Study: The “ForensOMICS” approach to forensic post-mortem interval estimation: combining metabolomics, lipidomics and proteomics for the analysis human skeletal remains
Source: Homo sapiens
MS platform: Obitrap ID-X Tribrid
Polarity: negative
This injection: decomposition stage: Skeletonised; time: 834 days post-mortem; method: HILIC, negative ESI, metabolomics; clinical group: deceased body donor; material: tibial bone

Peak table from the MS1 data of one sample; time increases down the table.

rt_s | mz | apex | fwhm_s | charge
404 | 687.575 | 4.5e4 | 6 | 1
405 | 598.513 | 1.5e5 | 6 | 1
405 | 571.495 | 1.3e5 | 4 | 1
405 | 588.455 | 3.6e4 | 6 | -
405 | 508.472 | 3.4e4 | 4 | -
405 | 695.501 | 1.7e5 | 6 | 1
405 | 593.488 | 1.2e5 | 4 | 1
405 | 761.531 | 1.0e5 | 6 | 1
405 | 679.561 | 8.9e4 | 6 | 1
406 | 708.612 | 1.5e5 | 7 | 1
406 | 445.258 | 1.1e5 | 36 | -
406 | 495.476 | 9.2e4 | 5 | -
406 | 633.482 | 7.5e4 | 5 | 1
406 | 663.527 | 7.2e4 | 6 | 1
406 | 573.473 | 5.8e4 | 4 | -
406 | 698.583 | 5.5e4 | 7 | -
406 | 811.538 | 4.5e4 | 3 | -
406 | 725.603 | 4.3e4 | 7 | -
406 | 731.330 | 4.2e4 | 10 | -
406 | 676.483 | 4.2e4 | 8 | -
406 | 631.345 | 4.0e4 | 7 | -
406 | 377.300 | 3.7e4 | 33 | -
406 | 733.439 | 3.4e4 | 14 | -
406 | 510.347 | 3.4e4 | 28 | -
406 | 586.458 | 1.2e5 | 5 | 1
406 | 812.678 | 8.5e4 | 5 | -
406 | 613.477 | 6.8e4 | 5 | 1
406 | 705.553 | 4.7e4 | 6 | 1
406 | 788.550 | 4.5e4 | 6 | -
406 | 699.587 | 4.1e4 | 5 | 1
407 | 828.573 | 1.1e5 | 8 | -
407 | 1034.745 | 8.0e4 | 6 | 1
407 | 633.341 | 5.2e4 | 40 | -
407 | 844.413 | 4.1e4 | 6 | -
407 | 730.491 | 1.6e5 | 5 | 1
407 | 584.487 | 1.0e5 | 6 | 1
407 | 1024.715 | 7.8e4 | 6 | 1
407 | 603.460 | 7.2e4 | 9 | 1
407 | 734.532 | 5.2e4 | 5 | -
407 | 812.546 | 3.6e4 | 6 | -
408 | 633.504 | 2.0e5 | 6 | 1
408 | 684.501 | 1.7e5 | 5 | 1
408 | 819.425 | 1.0e5 | 6 | -
408 | 509.456 | 9.4e4 | 7 | 1
408 | 787.546 | 7.8e4 | 6 | -
408 | 761.578 | 5.8e4 | 6 | -
408 | 813.681 | 5.7e4 | 5 | -
408 | 570.507 | 1.4e5 | 5 | 1
408 | 829.575 | 6.3e4 | 7 | -
408 | 520.848 | 3.9e4 | 29 | -
409 | 885.552 | 7.8e4 | 5 | 1
409 | 605.440 | 7.6e4 | 7 | -
409 | 655.525 | 7.1e4 | 5 | -
409 | 650.367 | 6.8e4 | 32 | -
409 | 574.462 | 4.1e4 | 9 | -
410 | 817.566 | 1.8e5 | 5 | 1
410 | 793.603 | 1.7e5 | 7 | 1
410 | 807.620 | 1.6e5 | 7 | 1
410 | 797.590 | 6.2e4 | 8 | 1
410 | 998.699 | 6.0e4 | 5 | -
410 | 580.455 | 5.7e4 | 6 | -
410 | 820.428 | 4.8e4 | 6 | -
410 | 1008.729 | 4.2e4 | 7 | 1
410 | 577.445 | 4.0e4 | 5 | -
410 | 953.539 | 3.5e4 | 4 | -
410 | 766.544 | 1.4e5 | 6 | 1
410 | 783.574 | 7.5e4 | 7 | 1
410 | 606.322 | 6.1e4 | 21 | -
410 | 867.744 | 6.0e4 | 5 | 1
410 | 981.830 | 4.6e4 | 5 | -
410 | 736.499 | 4.4e4 | 6 | -
411 | 553.437 | 1.3e5 | 6 | 1
411 | 677.443 | 6.0e4 | 5 | 1
411 | 900.730 | 1.1e5 | 5 | 1
411 | 377.243 | 3.7e4 | 132 | -
412 | 619.503 | 1.3e5 | 5 | 1
412 | 591.461 | 1.2e5 | 5 | 1
412 | 930.740 | 7.4e4 | 6 | 1
412 | 673.480 | 4.6e4 | 18 | -
412 | 534.487 | 4.5e4 | 5 | -
413 | 746.572 | 4.6e4 | 9 | -
413 | 646.470 | 3.4e4 | 6 | -
414 | 563.429 | 9.6e4 | 5 | 1
414 | 772.374 | 8.7e4 | 33 | -
414 | 421.278 | 5.3e4 | 34 | -
414 | 629.416 | 5.8e4 | 6 | 1
415 | 656.435 | 5.2e4 | 5 | -
415 | 699.494 | 3.6e4 | 12 | 1
416 | 1042.239 | 1.1e5 | 5 | 1
416 | 798.571 | 8.3e4 | 6 | 1
416 | 1016.221 | 6.9e4 | 5 | -
416 | 706.597 | 4.7e4 | 7 | 1
416 | 753.421 | 4.2e4 | 5 | 1
417 | 606.472 | 1.7e5 | 15 | -
417 | 648.368 | 1.1e5 | 35 | -
417 | 1017.219 | 8.9e4 | 5 | 1
417 | 753.546 | 8.4e4 | 11 | 1
417 | 1015.220 | 6.6e4 | 5 | -
417 | 676.489 | 5.2e4 | 6 | -
417 | 823.567 | 3.8e4 | 6 | -
417 | 795.592 | 3.5e4 | 13 | -
417 | 732.442 | 1.5e5 | 12 | 1
417 | 483.326 | 1.0e5 | 31 | -
417 | 675.388 | 9.1e4 | 38 | -
417 | 657.483 | 7.1e4 | 5 | 1
417 | 897.554 | 4.3e4 | 6 | -
418 | 829.568 | 1.1e5 | 6 | 1
418 | 686.459 | 9.4e4 | 6 | 1
418 | 458.877 | 3.7e4 | 14 | -
419 | 735.533 | 7.6e4 | 8 | 1
419 | 575.451 | 6.6e4 | 6 | 1
419 | 517.298 | 6.1e4 | 11 | -
419 | 814.693 | 5.4e4 | 5 | 1
419 | 484.329 | 3.5e4 | 32 | -
419 | 638.545 | 8.0e4 | 8 | -
419 | 611.526 | 6.6e4 | 6 | -
419 | 1048.760 | 6.4e4 | 9 | -
419 | 624.529 | 4.8e4 | 7 | 1
420 | 621.555 | 1.7e5 | 11 | 1
420 | 607.540 | 9.5e4 | 11 | 1
420 | 721.518 | 4.4e4 | 14 | -
420 | 1109.699 | 3.9e4 | 7 | -
420 | 912.608 | 3.5e4 | 9 | 1
420 | 831.563 | 3.4e4 | 7 | 1
420 | 922.644 | 9.1e4 | 7 | 1
420 | 947.610 | 4.7e4 | 6 | 1
420 | 877.551 | 3.6e4 | 18 | -
421 | 823.606 | 1.8e5 | 6 | 1
421 | 919.549 | 8.2e4 | 5 | 1
421 | 649.371 | 5.6e4 | 36 | -
421 | 518.409 | 4.6e4 | 5 | -
421 | 602.490 | 4.4e4 | 5 | 1
421 | 639.549 | 3.9e4 | 11 | -
421 | 987.536 | 3.8e4 | 6 | 1
421 | 1038.731 | 8.9e4 | 7 | 1
421 | 702.505 | 5.2e4 | 6 | 1
421 | 1049.763 | 4.5e4 | 7 | -
421 | 684.338 | 4.2e4 | 18 | -
421 | 850.624 | 3.8e4 | 6 | 1
422 | 561.487 | 1.2e5 | 7 | 1
422 | 612.518 | 9.3e4 | 6 | 1
422 | 482.331 | 8.8e4 | 31 | -
422 | 773.376 | 6.1e4 | 32 | -
422 | 720.408 | 5.3e4 | 32 | -
422 | 901.622 | 3.8e4 | 4 | 1
422 | 747.427 | 3.6e4 | 27 | -
423 | 776.552 | 8.3e4 | 5 | 1
423 | 808.623 | 7.8e4 | 5 | 1
423 | 560.347 | 7.1e4 | 20 | -
423 | 797.590 | 6.7e4 | 6 | 1
423 | 746.465 | 1.1e5 | 5 | 1
423 | 439.282 | 7.6e4 | 32 | -
423 | 625.458 | 5.0e4 | 5 | -
423 | 1023.748 | 3.5e4 | 5 | -
424 | 775.547 | 8.9e4 | 6 | -
424 | 627.493 | 6.4e4 | 6 | 1
424 | 724.479 | 3.9e4 | 6 | -
424 | 633.521 | 1.5e5 | 3 | 1
424 | 600.474 | 1.2e5 | 6 | 1
424 | 596.480 | 6.3e4 | 12 | -
424 | 933.596 | 4.2e4 | 5 | 1
424 | 835.567 | 3.9e4 | 5 | 1
424 | 674.546 | 3.7e4 | 6 | 1
424 | 623.499 | 3.5e4 | 14 | -
425 | 606.508 | 1.9e5 | 7 | 1
425 | 647.571 | 1.1e5 | 6 | 1
425 | 726.385 | 9.4e4 | 33 | -
425 | 580.367 | 9.4e4 | 5 | 1
425 | 519.389 | 7.4e4 | 20 | -
425 | 568.492 | 6.6e4 | 6 | 1
425 | 1012.716 | 6.0e4 | 5 | 1
425 | 633.553 | 5.4e4 | 9 | 1
425 | 1022.744 | 4.5e4 | 8 | -
425 | 627.377 | 4.3e4 | 3 | -
425 | 491.315 | 3.9e4 | 3 | -
425 | 683.312 | 3.4e4 | 47 | -
425 | 494.150 | 3.4e4 | 49 | -
426 | 556.492 | 1.6e5 | 5 | 1
426 | 809.589 | 1.3e5 | 6 | 1
426 | 757.527 | 9.3e4 | 6 | 1
426 | 626.373 | 4.7e4 | 6 | -
426 | 729.505 | 9.9e4 | 5 | 1
426 | 676.487 | 7.5e4 | 7 | -
426 | 546.464 | 4.7e4 | 5 | -
426 | 573.483 | 4.6e4 | 4 | 1
427 | 660.540 | 1.4e5 | 6 | 1
427 | 756.525 | 6.1e4 | 4 | -
427 | 640.837 | 3.8e4 | 15 | -
427 | 416.282 | 1.6e5 | 7 | 1
427 | 395.264 | 5.5e4 | 39 | -
428 | 616.456 | 1.8e5 | 5 | 1
428 | 783.574 | 8.0e4 | 5 | 1
428 | 741.540 | 5.4e4 | 6 | -
428 | 780.564 | 4.0e4 | 11 | -
428 | 718.364 | 3.4e4 | 26 | -
429 | 544.311 | 1.7e5 | 13 | 1
429 | 625.470 | 1.2e5 | 9 | 1
429 | 455.248 | 9.4e4 | 42 | 1
429 | 527.288 | 8.2e4 | 12 | -
429 | 421.297 | 7.6e4 | 57 | -
429 | 617.509 | 6.6e4 | 11 | 1
429 | 676.391 | 5.1e4 | 14 | -
429 | 561.302 | 3.5e4 | 16 | -
429 | 836.459 | 6.4e4 | 8 | -
429 | 658.447 | 4.9e4 | 8 | -
429 | 704.511 | 4.1e4 | 6 | -
429 | 898.430 | 3.6e4 | 10 | 1
429 | 820.437 | 3.5e4 | 7 | -
430 | 690.457 | 1.7e5 | 8 | 1
430 | 671.505 | 9.7e4 | 13 | 1
430 | 814.478 | 9.4e4 | 7 | 1
430 | 697.408 | 4.7e4 | 59 | 1
430 | 599.327 | 3.9e4 | 62 | -
430 | 422.111 | 3.9e4 | 16 | -
430 | 762.456 | 1.9e5 | 8 | 1
430 | 684.463 | 1.5e5 | 6 | -
430 | 746.481 | 8.1e4 | 7 | -
430 | 758.445 | 6.9e4 | 8 | -
430 | 618.352 | 6.8e4 | 10 | -
430 | 644.380 | 6.7e4 | 13 | -
430 | 804.450 | 4.0e4 | 5 | -
430 | 795.609 | 3.8e4 | 5 | -
430 | 716.459 | 3.5e4 | 7 | -
430 | 882.464 | 3.4e4 | 6 | -
431 | 1178.961 | 1.6e5 | 5 | 1
431 | 688.390 | 1.3e5 | 19 | 1
431 | 439.352 | 4.6e4 | 12 | -
431 | 612.389 | 4.4e4 | 8 | -
431 | 832.449 | 3.5e4 | 8 | -
431 | 717.406 | 3.4e4 | 6 | -
431 | 561.487 | 9.3e4 | 6 | -
431 | 587.416 | 6.6e4 | 5 | -
431 | 692.456 | 5.6e4 | 8 | 1
431 | 628.026 | 4.8e4 | 7 | -
431 | 601.376 | 3.5e4 | 12 | -
431 | 837.462 | 3.5e4 | 8 | -
432 | 643.425 | 1.3e5 | 6 | 1
432 | 632.437 | 1.1e5 | 7 | -
432 | 686.427 | 1.0e5 | 13 | 1
432 | 685.467 | 8.8e4 | 8 | 1
432 | 632.449 | 7.9e4 | 6 | -
432 | 1168.931 | 6.2e4 | 6 | 1
432 | 840.564 | 4.9e4 | 14 | 1
432 | 359.261 | 4.2e4 | 9 | -
432 | 535.471 | 4.0e4 | 6 | -
432 | 477.342 | 3.9e4 | 16 | -
432 | 1133.744 | 3.8e4 | 5 | 1
432 | 645.383 | 3.8e4 | 15 | -
432 | 807.426 | 3.6e4 | 14 | 1
432 | 826.434 | 3.4e4 | 11 | -
433 | 727.435 | 1.4e5 | 6 | 1
433 | 706.441 | 6.7e4 | 8 | 1
433 | 649.419 | 6.0e4 | 7 | -
433 | 592.408 | 5.3e4 | 5 | -
433 | 747.482 | 3.6e4 | 7 | -
433 | 1127.895 | 1.1e5 | 6 | 1
433 | 595.543 | 6.3e4 | 3 | -
433 | 463.326 | 4.9e4 | 59 | -
433 | 609.555 | 4.8e4 | 4 | -
433 | 830.444 | 4.5e4 | 8 | -
434 | 637.016 | 3.5e4 | 4 | -
434 | 636.481 | 9.1e4 | 6 | 1
435 | 914.745 | 1.7e5 | 8 | 1
435 | 774.479 | 1.4e5 | 8 | 1
435 | 525.370 | 4.0e4 | 7 | -
435 | 723.479 | 9.5e4 | 6 | 1
435 | 690.506 | 5.1e4 | 8 | -
436 | 682.470 | 1.9e5 | 5 | 1
437 | 865.579 | 1.5e5 | 10 | 1
437 | 628.467 | 1.1e5 | 8 | 1
437 | 599.534 | 5.3e4 | 4 | -
437 | 377.300 | 3.7e4 | 29 | -
437 | 384.873 | 3.4e4 | 12 | -
437 | 947.611 | 1.2e5 | 6 | 1
437 | 666.489 | 1.1e5 | 5 | 1
437 | 552.497 | 1.1e5 | 5 | 1
437 | 901.621 | 9.5e4 | 6 | 1
437 | 614.534 | 8.6e4 | 5 | 1
437 | 850.624 | 7.7e4 | 7 | 1
437 | 872.645 | 5.9e4 | 8 | -
437 | 870.719 | 5.8e4 | 4 | 1
437 | 556.492 | 3.7e4 | 2 | -
438 | 712.480 | 1.4e5 | 5 | 1
438 | 674.472 | 3.6e4 | 8 | 1
438 | 638.453 | 1.9e5 | 6 | 1
438 | 755.553 | 7.2e4 | 7 | -
438 | 466.301 | 5.9e4 | 31 | -
439 | 921.596 | 1.2e5 | 7 | 1
439 | 580.448 | 1.1e5 | 12 | -
439 | 665.473 | 9.7e4 | 5 | -
439 | 875.606 | 8.6e4 | 6 | 1
439 | 846.630 | 5.6e4 | 5 | 1
439 | 637.514 | 5.1e4 | 5 | -
439 | 761.610 | 3.7e4 | 5 | -
440 | 735.575 | 5.2e4 | 5 | 1
441 | 1175.823 | 4.8e4 | 6 | -
441 | 803.622 | 1.8e5 | 5 | 1
441 | 563.429 | 1.6e5 | 5 | 1
441 | 616.501 | 1.1e5 | 9 | -
441 | 594.508 | 8.7e4 | 6 | 1
441 | 858.719 | 7.4e4 | 5 | 1
441 | 643.525 | 5.3e4 | 5 | 1
441 | 618.504 | 3.9e4 | 6 | 1
442 | 626.534 | 1.8e5 | 7 | 1
442 | 934.643 | 8.3e4 | 6 | 1
442 | 565.444 | 5.2e4 | 5 | 1
442 | 584.480 | 4.4e4 | 5 | -
442 | 646.503 | 3.4e4 | 3 | -
443 | 589.427 | 9.0e4 | 5 | 1
444 | 778.557 | 7.4e4 | 6 | 1
444 | 837.582 | 6.9e4 | 5 | -
444 | 1165.792 | 3.9e4 | 6 | -
445 | 530.368 | 1.4e5 | 44 | -
445 | 604.506 | 4.3e4 | 5 | 1
445 | 869.547 | 3.7e4 | 6 | 1
446 | 770.539 | 1.3e5 | 6 | 1
446 | 614.534 | 8.7e4 | 5 | -
446 | 756.557 | 4.4e4 | 5 | -
446 | 911.569 | 1.5e5 | 6 | 1
446 | 521.492 | 1.4e5 | 15 | 1
446 | 979.555 | 7.3e4 | 6 | 1
446 | 867.526 | 5.4e4 | 5 | 1
446 | 1004.647 | 4.0e4 | 6 | 1
446 | 792.561 | 3.6e4 | 5 | -
447 | 821.537 | 9.3e4 | 5 | 1
447 | 765.573 | 1.1e5 | 12 | 1
447 | 905.553 | 5.7e4 | 6 | 1
447 | 872.559 | 4.5e4 | 7 | -
447 | 973.539 | 4.2e4 | 5 | 1
447 | 926.630 | 4.0e4 | 7 | 1
448 | 915.637 | 1.2e5 | 5 | 1
448 | 864.640 | 1.1e5 | 5 | 1
448 | 886.661 | 6.7e4 | 5 | 1
448 | 966.562 | 6.6e4 | 6 | 1
448 | 801.644 | 5.5e4 | 6 | 1
448 | 715.569 | 5.4e4 | 7 | 1
448 | 833.553 | 4.6e4 | 5 | 1
448 | 961.626 | 1.3e5 | 5 | 1
448 | 531.371 | 6.3e4 | 69 | -
448 | 488.322 | 3.9e4 | 26 | -
448 | 491.315 | 3.8e4 | 6 | -
448 | 1034.550 | 3.5e4 | 6 | 1
449 | 595.448 | 1.5e5 | 6 | 1
450 | 706.535 | 6.5e4 | 6 | 1
450 | 673.464 | 3.9e4 | 5 | 1
450 | 898.576 | 1.8e5 | 7 | 1
450 | 720.504 | 1.4e5 | 6 | 1
450 | 850.659 | 3.8e4 | 6 | -
451 | 737.545 | 4.6e4 | 4 | -
451 | 860.645 | 4.4e4 | 6 | 1
451 | 700.411 | 3.8e4 | 12 | -
451 | 587.430 | 1.2e5 | 6 | 1
451 | 536.392 | 4.8e4 | 6 | -
452 | 837.582 | 1.7e5 | 5 | 1
452 | 827.625 | 6.8e4 | 6 | 1
453 | 935.611 | 9.7e4 | 5 | 1
453 | 889.621 | 8.0e4 | 6 | 1
453 | 673.560 | 7.1e4 | 5 | -
453 | 547.507 | 6.3e4 | 15 | 1
453 | 730.574 | 4.8e4 | 5 | 1
453 | 709.560 | 3.8e4 | 5 | -
454 | 801.610 | 2.0e5 | 6 | 1
454 | 690.506 | 1.2e5 | 5 | -
454 | 869.596 | 4.4e4 | 5 | -
454 | 928.762 | 4.1e4 | 13 | -
454 | 776.957 | 1.1e5 | 5 | 2
454 | 810.951 | 3.8e4 | 7 | 2
455 | 600.501 | 4.1e4 | 4 | -
455 | 570.508 | 3.5e4 | 5 | 1
455 | 1091.237 | 1.1e5 | 4 | 1
455 | 884.735 | 1.0e5 | 5 | 1
455 | 509.350 | 9.9e4 | 30 | -
455 | 1116.257 | 7.3e4 | 4 | 1
455 | 735.576 | 6.4e4 | 5 | 1
456 | 1090.240 | 8.7e4 | 5 | -
456 | 1089.238 | 7.2e4 | 5 | -
456 | 727.387 | 5.4e4 | 6 | -
456 | 877.551 | 4.3e4 | 13 | -
457 | 716.521 | 2.0e5 | 7 | 1
457 | 369.239 | 1.8e5 | 27 | 1
457 | 589.445 | 7.0e4 | 8 | 1
457 | 543.440 | 4.7e4 | 11 | -
457 | 919.596 | 3.6e4 | 6 | -
457 | 810.524 | 3.5e4 | 7 | 1
457 | 853.641 | 8.0e4 | 5 | 1
457 | 946.699 | 3.6e4 | 5 | -
458 | 497.298 | 1.9e5 | 5 | 1
458 | 761.591 | 7.2e4 | 6 | 1
458 | 789.562 | 5.0e4 | 5 | 1
458 | 648.368 | 1.2e5 | 41 | 1
458 | 824.539 | 7.7e4 | 6 | 1
458 | 765.634 | 4.1e4 | 8 | 1
458 | 829.582 | 3.6e4 | 4 | -
459 | 600.520 | 9.4e4 | 3 | 1
459 | 705.578 | 6.1e4 | 5 | 1
459 | 411.269 | 3.8e4 | 23 | -
460 | 368.245 | 9.5e4 | 28 | -
460 | 617.509 | 4.5e4 | 6 | -
460 | 607.325 | 3.8e4 | 16 | -
460 | 597.483 | 3.8e4 | 3 | -
